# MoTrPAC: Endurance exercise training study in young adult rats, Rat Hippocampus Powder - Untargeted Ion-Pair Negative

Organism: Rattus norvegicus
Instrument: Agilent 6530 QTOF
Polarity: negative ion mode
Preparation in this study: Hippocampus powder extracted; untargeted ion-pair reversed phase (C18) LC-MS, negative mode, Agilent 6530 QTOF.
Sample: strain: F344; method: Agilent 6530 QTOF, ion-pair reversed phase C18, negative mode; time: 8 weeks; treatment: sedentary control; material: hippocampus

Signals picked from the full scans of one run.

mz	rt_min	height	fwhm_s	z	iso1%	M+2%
1182.687	14.77	3.6e3	5	1	65	28
533.287	14.77	3.3e3	9	-	-	-
845.179	14.77	3.1e3	8	-	-	-
570.324	14.77	2.4e3	19	-	-	-
822.610	14.77	2.3e3	18	-	-	-
930.155	14.77	2.0e3	10	1	42	-
1015.131	14.77	1.9e3	8	-	-	-
672.251	14.77	1.8e3	11	-	-	-
637.275	14.77	1.8e3	9	-	-	-
1137.537	14.77	1.6e3	6	-	-	-
558.290	14.77	1.3e3	20	-	-	-
1159.521	14.77	1.3e3	5	-	-	-
1100.111	14.77	1.1e3	6	-	-	-
613.275	14.77	1.1e3	8	-	-	-
1036.017	14.77	1.1e3	9	-	-	-
806.618	14.77	9.6e2	18	-	-	-
253.217	14.79	2.9e3	7	-	-	-
1098.658	14.79	2.8e3	7	1	56	-
330.265	14.79	1.8e3	6	-	-	-
529.299	14.79	1.5e3	4	-	-	-
967.459	14.79	1.4e3	6	-	-	-
945.478	14.79	1.3e3	8	-	-	-
955.981	14.79	1.2e3	9	-	-	-
1116.022	14.79	1.0e3	8	-	-	-
964.559	14.80	4.7e3	7	-	-	-
522.303	14.80	4.2e3	8	1	24	-
557.425	14.80	3.3e3	8	-	-	-
965.606	14.80	2.9e3	6	-	-	-
742.427	14.80	2.1e3	5	-	-	-
1181.718	14.80	1.5e3	9	-	-	-
491.322	14.80	1.5e3	18	-	-	-
916.438	14.80	1.5e3	7	1	76	-
633.278	14.80	1.3e3	5	-	-	-
894.458	14.80	1.3e3	8	-	-	-
607.369	14.80	1.1e3	10	-	-	-
554.452	14.80	1.0e3	14	-	-	-
779.208	14.82	4.0e3	5	-	-	-
407.187	14.82	3.5e3	6	-	-	-
651.389	14.82	3.1e3	6	-	-	-
872.450	14.82	3.1e3	5	1	64	-
921.585	14.82	3.1e3	6	-	-	-
580.116	14.82	3.1e3	6	-	-	-
892.511	14.82	2.8e3	7	1	62	-
454.266	14.82	2.3e3	6	-	-	-
864.187	14.82	2.2e3	5	-	-	-
632.281	14.82	2.0e3	17	-	-	-
331.235	14.82	1.8e3	6	-	-	-
949.164	14.82	1.6e3	5	-	-	-
727.639	14.82	1.4e3	18	1	61	-
799.274	14.82	1.4e3	5	-	-	-
469.028	14.82	1.3e3	18	-	-	-
788.609	14.82	1.2e3	8	-	-	-
489.191	14.82	1.1e3	6	-	-	-
495.213	14.82	9.8e2	5	-	-	-
1047.550	14.84	4.4e3	3	-	-	-
714.243	14.84	3.3e3	8	-	-	-
1094.550	14.84	2.9e3	6	-	-	-
836.450	14.84	2.7e3	7	-	-	-
850.468	14.85	4.4e3	5	-	-	-
582.280	14.85	4.3e3	6	-	-	-
654.301	14.85	3.4e3	7	-	-	-
604.354	14.85	3.0e3	5	-	-	-
669.295	14.85	2.1e3	6	-	-	-
708.348	14.85	1.5e3	5	-	-	-
884.252	14.85	1.5e3	5	-	-	-
634.286	14.85	1.2e3	9	-	-	-
849.459	14.85	1.2e3	10	-	-	-
920.021	14.85	1.1e3	9	-	-	-
928.015	14.89	1.6e3	8	-	-	-
708.295	14.89	1.2e3	8	-	-	-
618.255	14.89	1.0e3	8	-	-	-
799.217	14.89	1.0e3	10	-	-	-
607.281	14.94	3.8e3	13	1	31	-
1049.561	14.94	3.4e3	11	-	-	-
689.288	14.94	1.3e3	9	-	-	-
1067.610	14.95	4.1e3	5	1	71	28
494.332	14.95	2.4e3	10	-	-	-
810.598	14.95	2.2e3	10	-	-	-
799.275	14.95	1.7e3	3	-	-	-
558.296	14.95	1.7e3	7	-	-	-
631.331	14.95	1.7e3	9	-	-	-
949.166	14.95	1.7e3	4	-	-	-
130.944	14.95	1.6e3	10	-	-	-
1026.570	14.95	1.6e3	5	-	-	-
1152.589	14.95	1.4e3	5	1	87	-
826.471	14.95	1.4e3	4	-	-	-
884.252	14.95	1.1e3	7	-	-	-
1051.581	14.95	1.1e3	4	-	-	-
1052.337	14.97	4.2e3	7	1	49	-
670.233	14.97	3.2e3	7	1	40	-
446.287	14.97	2.4e3	5	-	-	-
1043.610	14.97	2.3e3	6	1	82	-
667.626	14.97	1.8e3	13	-	-	-
840.187	14.97	1.7e3	7	-	-	-
755.211	14.97	1.7e3	11	-	-	-
583.286	14.97	1.5e3	6	-	-	-
925.164	14.97	1.5e3	6	-	-	-
383.291	14.97	1.3e3	6	-	-	-
722.407	14.97	1.3e3	7	-	-	-
684.349	14.99	4.3e3	8	1	48	-
